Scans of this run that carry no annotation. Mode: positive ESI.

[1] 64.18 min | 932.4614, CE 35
Tall (above 50% of base peak): 770.409
Medium (10-50%): 680.405	768.633	769.605
Short (below 10%): 646.230	647.385	648.418	678.404	679.439	734.424	751.765	752.469	767.615	794.456	812.377	878.354	896.387	914.180

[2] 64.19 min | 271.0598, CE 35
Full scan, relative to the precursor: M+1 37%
Tall (above 50% of base peak): 152.943	202.974	253.203
Medium (10-50%): 147.034	224.984	228.995	235.173	254.159
Short (below 10%): 120.938	145.022	157.076	163.055	182.966	193.174	196.920	228.077	238.973	243.070

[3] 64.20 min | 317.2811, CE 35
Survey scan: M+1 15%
Tall (above 50% of base peak): 281.289	299.282
Short (below 10%): 245.181	251.247	269.241

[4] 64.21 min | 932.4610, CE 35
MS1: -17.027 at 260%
Tall (above 50% of base peak): 770.364
Medium (10-50%): 769.391
Short (below 10%): 646.463	647.416	648.469	678.291	679.539	680.460	750.631	751.370	752.379	767.729	768.468	794.537	812.385	878.433	896.385	914.369

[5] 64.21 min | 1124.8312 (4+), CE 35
Tall (above 50% of base peak): 1535.548	1536.293
Medium (10-50%): 600.122	656.617	657.368	713.799	714.452	1024.117	1379.566
Short (below 10%): 591.167	648.103	705.231	870.033	1426.840	1427.794	1534.604	1537.138	1592.958

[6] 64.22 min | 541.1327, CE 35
Tall (above 50% of base peak): 231.022	254.956	273.012	377.111
Medium (10-50%): 203.006	211.056	213.017	229.184	327.279	341.166	359.056	427.243	453.241	481.224	495.237	513.215	523.200	527.013

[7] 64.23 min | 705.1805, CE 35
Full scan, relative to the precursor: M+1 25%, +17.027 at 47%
Tall (above 50% of base peak): 571.202	661.482	674.242
Medium (10-50%): 317.338	340.222	408.291	411.376	453.271	457.500	528.042	529.802	537.814	545.974	643.356	656.967	668.924	687.408	688.268

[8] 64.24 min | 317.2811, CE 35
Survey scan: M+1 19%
Tall (above 50% of base peak): 282.301	300.257
Medium (10-50%): 281.287	299.265
Short (below 10%): 234.048	246.253	252.297	264.290	270.328	301.046

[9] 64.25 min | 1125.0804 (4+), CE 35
Tall (above 50% of base peak): 1535.052
Medium (10-50%): 657.028	713.518	714.497	1023.795	1534.244	1535.819
Short (below 10%): 599.306	600.627	647.999	690.328	869.707	1093.980	1379.022	1426.606	1427.767	1536.605	1592.465

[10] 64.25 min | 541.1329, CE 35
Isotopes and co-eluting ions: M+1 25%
Tall (above 50% of base peak): 231.074	377.117
Medium (10-50%): 187.039	211.107	227.020	229.034	255.096	271.030	273.051	359.033	361.262	443.289	481.191	513.488	522.362	523.322
Short (below 10%): 291.068	467.270

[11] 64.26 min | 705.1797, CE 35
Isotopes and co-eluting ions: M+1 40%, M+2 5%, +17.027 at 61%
Tall (above 50% of base peak): 317.272	687.383
Medium (10-50%): 253.286	369.114	426.291	484.243	489.435	517.578	529.260	534.489	571.425	613.999	627.733	643.969	659.212	661.490	679.371	688.389

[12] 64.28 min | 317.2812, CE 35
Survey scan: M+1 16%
Tall (above 50% of base peak): 282.338	300.320
Medium (10-50%): 281.268	299.366
Short (below 10%): 95.037	240.247	252.196

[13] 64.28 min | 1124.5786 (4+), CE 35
Tall (above 50% of base peak): 1535.381
Medium (10-50%): 713.531	714.421	1023.885	1379.631	1534.584
Short (below 10%): 643.041	647.688	656.531	871.020	1061.612	1099.528	1313.589	1378.694	1427.686	1485.997	1536.322	1592.542

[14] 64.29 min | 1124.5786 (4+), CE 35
Tall (above 50% of base peak): 1535.420
Medium (10-50%): 648.175	714.023	714.899	1023.858	1378.960	1427.628	1534.812	1536.081	1536.861
Short (below 10%): 656.675	657.412	658.026	704.583	1024.801	1379.748	1526.918	1592.559

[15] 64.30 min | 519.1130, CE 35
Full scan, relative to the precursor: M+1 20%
Tall (above 50% of base peak): 271.062
Medium (10-50%): 433.108
Short (below 10%): 475.147	501.099

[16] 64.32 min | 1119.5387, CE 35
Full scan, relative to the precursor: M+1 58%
Tall (above 50% of base peak): 957.311
Medium (10-50%): 795.434
Short (below 10%): 673.340	705.388	777.352	819.594	837.265	903.396	921.444	939.373	1083.349	1101.560

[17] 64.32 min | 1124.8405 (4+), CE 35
Tall (above 50% of base peak): 1535.588
Medium (10-50%): 657.316	714.157	714.985	1024.368	1379.820	1536.333	1537.142
Short (below 10%): 656.370	712.958	870.576	1062.144	1427.713	1429.070	1430.133	1534.779	1592.492	1593.412

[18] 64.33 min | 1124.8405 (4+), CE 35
Tall (above 50% of base peak): 1535.346	1536.160
Medium (10-50%): 656.943	713.882	714.600	870.069	1023.531	1024.203	1379.361	1534.278
Short (below 10%): 705.225	715.214	1061.674	1380.220	1426.844	1427.746	1429.014	1649.141

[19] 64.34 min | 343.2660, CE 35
Tall (above 50% of base peak): 325.204
Short (below 10%): 307.308

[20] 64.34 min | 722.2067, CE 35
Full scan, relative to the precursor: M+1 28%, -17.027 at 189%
Tall (above 50% of base peak): 542.304	561.095	619.681	637.222	677.527	687.653	704.815
Medium (10-50%): 329.077	355.371	378.203	518.602	536.164	540.974	551.263	609.597	650.670	665.565	705.670

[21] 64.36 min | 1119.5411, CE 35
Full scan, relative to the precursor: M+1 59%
Tall (above 50% of base peak): 795.425	957.293
Short (below 10%): 673.356	705.414	777.326	819.513	837.443	885.438	903.404	921.294	939.630	1065.464	1083.391	1101.431

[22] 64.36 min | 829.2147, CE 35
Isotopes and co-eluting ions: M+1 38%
Tall (above 50% of base peak): 301.159
Short (below 10%): 258.032	286.120

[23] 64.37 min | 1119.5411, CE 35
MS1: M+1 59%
Tall (above 50% of base peak): 796.381	958.334
Medium (10-50%): 795.302	957.210
Short (below 10%): 674.284	706.362	778.477	904.402	922.481	939.991	1066.489	1084.292	1102.330

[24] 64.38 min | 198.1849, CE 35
Tall (above 50% of base peak): 68.891	83.040	94.947	96.958	107.037	121.033
Medium (10-50%): 66.981	72.007	78.964	80.913	85.991	93.036	100.063	111.049	114.038	125.025	128.056	180.135

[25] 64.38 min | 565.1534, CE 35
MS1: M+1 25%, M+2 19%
Tall (above 50% of base peak): 271.146
Medium (10-50%): 433.066
Short (below 10%): 403.261	529.233	546.427	547.252

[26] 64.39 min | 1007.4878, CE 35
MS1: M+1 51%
Tall (above 50% of base peak): 989.369
Medium (10-50%): 988.678
Short (below 10%): 311.234	715.197	809.440	845.296	877.393

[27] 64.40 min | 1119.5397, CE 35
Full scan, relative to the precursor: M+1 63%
Tall (above 50% of base peak): 958.198
Medium (10-50%): 795.581	796.399
Short (below 10%): 674.417	706.420	778.268	886.479	904.403	922.362	940.339	1084.370	1102.444

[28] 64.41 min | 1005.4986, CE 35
Tall (above 50% of base peak): 843.277	961.694	987.161
Medium (10-50%): 507.564	547.263	626.255	681.716	807.304	838.674	868.412	875.293	895.876	918.817	935.290	945.137	985.710
Short (below 10%): 799.071	959.247

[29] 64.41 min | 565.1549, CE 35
Tall (above 50% of base peak): 271.127
Medium (10-50%): 433.107
Short (below 10%): 403.245	546.705

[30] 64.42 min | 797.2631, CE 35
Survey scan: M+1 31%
Tall (above 50% of base peak): 271.091
Medium (10-50%): 665.138
Short (below 10%): 313.206	359.213	379.073	445.297	518.885	590.892	610.984	621.174	647.264	724.939	752.779	753.445	779.408	788.717

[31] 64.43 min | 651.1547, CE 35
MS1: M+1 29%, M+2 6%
Tall (above 50% of base peak): 271.075	519.177
Short (below 10%): 433.069	475.106	565.013

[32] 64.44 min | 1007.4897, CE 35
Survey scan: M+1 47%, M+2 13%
Tall (above 50% of base peak): 989.321
Medium (10-50%): 845.370
Short (below 10%): 535.353	827.473	859.238	949.796	963.372	988.557

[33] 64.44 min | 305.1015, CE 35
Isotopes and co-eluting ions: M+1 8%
Tall (above 50% of base peak): 202.963

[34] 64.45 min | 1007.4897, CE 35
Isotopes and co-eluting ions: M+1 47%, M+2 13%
Tall (above 50% of base peak): 990.218
Medium (10-50%): 846.568	964.722
Short (below 10%): 311.115	519.196	598.719	684.292	698.308	816.383	948.082	954.407	962.846	968.462	972.904

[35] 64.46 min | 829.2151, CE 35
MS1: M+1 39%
Tall (above 50% of base peak): 301.093
Short (below 10%): 257.713	286.081

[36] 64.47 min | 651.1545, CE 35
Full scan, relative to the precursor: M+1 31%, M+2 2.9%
Tall (above 50% of base peak): 271.038	519.076
Short (below 10%): 403.258	433.230	475.189	565.135	633.326

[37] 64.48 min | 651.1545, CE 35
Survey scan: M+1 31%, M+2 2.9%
Tall (above 50% of base peak): 271.081	272.103	520.129
Medium (10-50%): 519.073
Short (below 10%): 404.120	433.187	434.048	476.213	502.112	566.131	606.459	607.822	634.274

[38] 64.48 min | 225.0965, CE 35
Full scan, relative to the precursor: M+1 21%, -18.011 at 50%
Tall (above 50% of base peak): 206.993
Medium (10-50%): 179.010	183.030	183.932	189.033	197.173	209.086
Short (below 10%): 104.995	122.947	127.062	137.141	147.039	148.927	165.019	167.156	181.096	194.945	208.067

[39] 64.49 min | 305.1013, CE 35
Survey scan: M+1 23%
Tall (above 50% of base peak): 202.991

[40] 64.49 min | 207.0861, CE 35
Tall (above 50% of base peak): 151.059	189.015
Medium (10-50%): 88.984	128.958	133.063	145.022	146.984	176.110	179.115
Short (below 10%): 68.998	109.031	110.939	148.995	161.075	165.151	170.903	175.007	177.061

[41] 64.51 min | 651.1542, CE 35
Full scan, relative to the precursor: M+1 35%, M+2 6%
Tall (above 50% of base peak): 271.087	272.064	520.124
Medium (10-50%): 519.062
Short (below 10%): 403.129	404.210	433.163	434.158	476.238	501.829	566.141	608.236	634.225

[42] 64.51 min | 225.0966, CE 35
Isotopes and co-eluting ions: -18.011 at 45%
Tall (above 50% of base peak): 207.036
Medium (10-50%): 165.012	179.054	183.142	184.018	189.015	197.079	209.116
Short (below 10%): 95.061	104.987	109.056	126.901	136.971	147.080	149.149	150.971	181.136	208.059

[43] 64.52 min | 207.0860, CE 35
Tall (above 50% of base peak): 150.962	188.976
Medium (10-50%): 88.996	128.919	133.052	144.947	146.871	176.115	179.007
Short (below 10%): 68.885	108.995	110.973	149.076	161.002	165.001	165.997	177.021	191.944

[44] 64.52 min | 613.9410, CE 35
Tall (above 50% of base peak): 569.311	595.330
Medium (10-50%): 249.251	295.204	318.046	397.279	425.325	451.023	454.212	477.109	481.390	499.452	532.400	539.338	570.470	573.171	577.494	590.869

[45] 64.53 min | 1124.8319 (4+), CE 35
Tall (above 50% of base peak): 1534.523	1535.339
Medium (10-50%): 599.482	657.065	704.529	713.766	746.133	1023.794	1024.574	1379.355	1426.782	1535.986	1592.588
Short (below 10%): 600.095	647.773	714.446	1425.394	1591.702

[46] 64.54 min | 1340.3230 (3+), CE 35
Tall (above 50% of base peak): 1371.388	1621.036
Medium (10-50%): 777.046	1044.969	1215.307	1370.621	1383.835	1384.713	1420.848	1421.805	1477.523	1478.398	1490.548	1491.581	1621.892	1633.925	1634.749	1635.506

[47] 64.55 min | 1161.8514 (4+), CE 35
Tall (above 50% of base peak): 887.063	937.097	972.877	1349.465	1385.617	1435.385
Medium (10-50%): 770.529	780.234	827.983	830.242	973.734	1350.212	1386.232	1436.350	1485.200	1485.875	1542.430	1692.740

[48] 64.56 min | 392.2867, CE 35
Tall (above 50% of base peak): 148.997	150.008
Medium (10-50%): 167.006	167.882	278.986	279.888	295.147	343.183	362.205	363.260	374.253	375.114
Short (below 10%): 229.249	239.299	249.033	250.158	333.961	377.320

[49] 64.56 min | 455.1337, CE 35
Tall (above 50% of base peak): 147.037
Medium (10-50%): 291.200	437.192
Short (below 10%): 164.971	285.277	297.084	307.006	325.037	340.032	353.061	367.336	381.393	383.058	395.083	409.146	411.187	425.178	436.106

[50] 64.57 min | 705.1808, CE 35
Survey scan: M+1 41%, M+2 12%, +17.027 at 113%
Tall (above 50% of base peak): 689.361
Medium (10-50%): 311.191	363.021	368.046	384.979	407.240	430.168	441.274	490.482	521.352	530.315	572.438	626.499	646.843	657.182	662.413	663.562	688.479

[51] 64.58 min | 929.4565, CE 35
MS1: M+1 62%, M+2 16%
Tall (above 50% of base peak): 767.316
Medium (10-50%): 645.391	677.404	749.210
Short (below 10%): 659.411	791.487	809.535	839.262	857.471	875.474	893.256	911.466

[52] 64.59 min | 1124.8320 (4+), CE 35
Tall (above 50% of base peak): 1534.846
Medium (10-50%): 600.048	656.712	713.422	714.311	1023.804	1535.600	1536.260
Short (below 10%): 585.691	647.552	704.663	798.195	1022.644	1200.510	1249.285	1378.890	1380.132	1428.924

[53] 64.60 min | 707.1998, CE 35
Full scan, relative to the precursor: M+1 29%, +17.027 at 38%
Tall (above 50% of base peak): 645.870	649.206	671.518	689.372
Medium (10-50%): 211.150	314.976	353.333	354.061	401.070	536.346	539.122	555.643	556.952	572.286	607.054	619.092	663.351	679.367

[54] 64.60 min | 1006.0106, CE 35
Tall (above 50% of base peak): 923.472	947.926	987.541
Medium (10-50%): 311.115	447.139	502.715	571.051	577.418	615.930	623.461	811.137	843.267	867.675	913.448	914.639	919.778	953.360	986.104

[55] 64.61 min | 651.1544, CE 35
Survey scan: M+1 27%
Tall (above 50% of base peak): 271.068	521.128
Medium (10-50%): 272.115	273.048	476.857	519.258	520.395	634.918
Short (below 10%): 315.236	349.256	380.304	565.260	567.013	577.376	607.962	609.265	617.278	636.326

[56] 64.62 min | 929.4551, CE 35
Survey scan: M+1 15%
Tall (above 50% of base peak): 767.444
Medium (10-50%): 677.421	766.765
Short (below 10%): 645.297	749.236	791.299	857.353	875.451	879.243	893.411	911.282

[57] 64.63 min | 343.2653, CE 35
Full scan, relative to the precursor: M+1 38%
Tall (above 50% of base peak): 325.180
Short (below 10%): 307.203	315.334

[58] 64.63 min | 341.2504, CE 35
Tall (above 50% of base peak): 323.234
Short (below 10%): 108.969	120.917	135.010	147.034	231.162	247.134	267.076	283.130	295.146	299.050	305.282	313.162

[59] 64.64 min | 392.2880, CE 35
Tall (above 50% of base peak): 148.977
Medium (10-50%): 150.107	166.973	168.030	260.983	278.234	280.053	341.227	356.140	357.133	374.232	375.169
Short (below 10%): 231.191	261.932	263.287	304.249	347.227	363.988

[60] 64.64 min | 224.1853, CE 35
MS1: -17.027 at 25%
Tall (above 50% of base peak): 182.870	207.121
Medium (10-50%): 206.078	208.055
Short (below 10%): 164.069	165.028	177.964	180.096	195.988	200.817	209.963

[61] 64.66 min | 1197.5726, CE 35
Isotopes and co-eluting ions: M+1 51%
Tall (above 50% of base peak): 1153.768	1179.162
Medium (10-50%): 1048.506	1067.127	1109.337

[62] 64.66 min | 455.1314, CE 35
Tall (above 50% of base peak): 146.951
Medium (10-50%): 291.017	411.129	437.256
Short (below 10%): 164.971	255.294	267.220	305.086	311.182	370.784	374.021	381.037	381.724	395.385	396.236	397.437	413.389	419.179

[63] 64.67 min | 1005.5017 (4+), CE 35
Tall (above 50% of base peak): 974.154	986.151	1081.473
Medium (10-50%): 519.259	579.457	764.389	824.670	875.166	914.837	915.460	917.773	923.686	1079.703	1129.639	1170.278	1199.129	1384.068	1414.706

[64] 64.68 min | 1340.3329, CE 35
Tall (above 50% of base peak): 610.878	776.937	1045.146	1130.621	1177.590	1214.535	1215.402
Medium (10-50%): 495.146	628.348	778.154	955.166	1079.346	1081.163	1128.537	1132.270	1176.440	1258.497	1275.999

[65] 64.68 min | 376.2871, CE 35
Tall (above 50% of base peak): 295.106	340.917	358.349	359.303
Medium (10-50%): 126.151	169.190	201.186	210.977	224.750	241.020	243.262	254.132	291.348	299.016	309.155	313.333	335.191	362.261

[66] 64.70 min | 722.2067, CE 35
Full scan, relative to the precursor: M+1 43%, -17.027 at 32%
Tall (above 50% of base peak): 540.969
Short (below 10%): 225.114	230.948	271.194	333.094	375.207	377.036	429.391	451.384	559.660	575.016	587.434	647.424	663.396	677.436	691.127	703.379	704.548

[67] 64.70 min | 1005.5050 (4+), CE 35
Tall (above 50% of base peak): 987.250	1081.669	1090.516
Medium (10-50%): 591.253	781.475	823.118	831.685	895.512	923.084	946.414	1093.316	1130.628	1142.041	1169.654	1186.123	1230.507	1372.602	1385.744

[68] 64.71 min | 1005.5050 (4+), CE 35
Tall (above 50% of base peak): 451.174	771.809	934.223	948.084	985.332	1078.903	1081.397	1091.372	1186.344	1384.606
Medium (10-50%): 731.135	825.702	927.329	935.052	986.649	1085.677	1143.427	1150.719

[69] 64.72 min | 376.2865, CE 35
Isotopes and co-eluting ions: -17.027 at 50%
Tall (above 50% of base peak): 359.216
Medium (10-50%): 118.989	147.020	199.229	206.127	207.161	259.196	264.108	269.175	300.275	309.141	313.289	314.371	316.361	318.156	330.813	341.304	358.167

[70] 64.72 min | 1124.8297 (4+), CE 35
Tall (above 50% of base peak): 1535.628	1536.394
Medium (10-50%): 657.141	714.161	1024.177	1062.303	1379.392	1380.058
Short (below 10%): 591.724	600.151	656.157	657.880	705.234	706.250	714.942	1025.036	1063.242	1537.294

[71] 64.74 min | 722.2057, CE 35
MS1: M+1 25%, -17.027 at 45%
Tall (above 50% of base peak): 540.982
Medium (10-50%): 703.152
Short (below 10%): 225.187	325.159	395.255	436.272	450.836	541.693	560.630	561.368	566.998	575.401	591.593	605.445	611.155	640.010	642.764	661.442

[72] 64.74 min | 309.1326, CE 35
Tall (above 50% of base peak): 229.151
Medium (10-50%): 119.095	146.982	203.083	213.039	217.037	245.139	291.145
Short (below 10%): 126.905	145.075	185.009	199.132	201.000	211.079	227.077	249.223	251.125	273.180

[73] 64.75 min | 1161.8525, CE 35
Tall (above 50% of base peak): 886.856	936.838	973.077
Medium (10-50%): 590.493	686.549	706.484	780.475	837.126	866.591	887.587	922.758	937.535	964.728	973.891	1143.395
Short (below 10%): 772.764	837.887	964.063

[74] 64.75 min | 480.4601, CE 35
Tall (above 50% of base peak): 462.220
Medium (10-50%): 237.153	282.008	317.354	333.845	336.708	341.109	375.670	385.086	405.238	411.305	420.192	421.343	423.170	428.937	436.277	463.078	471.443

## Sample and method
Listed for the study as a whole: Petroselinum crispum, blank sample
Instrument: LTQ-FT (Thermo Fisher Scientific)
Run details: cultivar: Paramount; organism: Petroselinum crispum; tissue: shoot
Study: LC-MS analysis of parsley
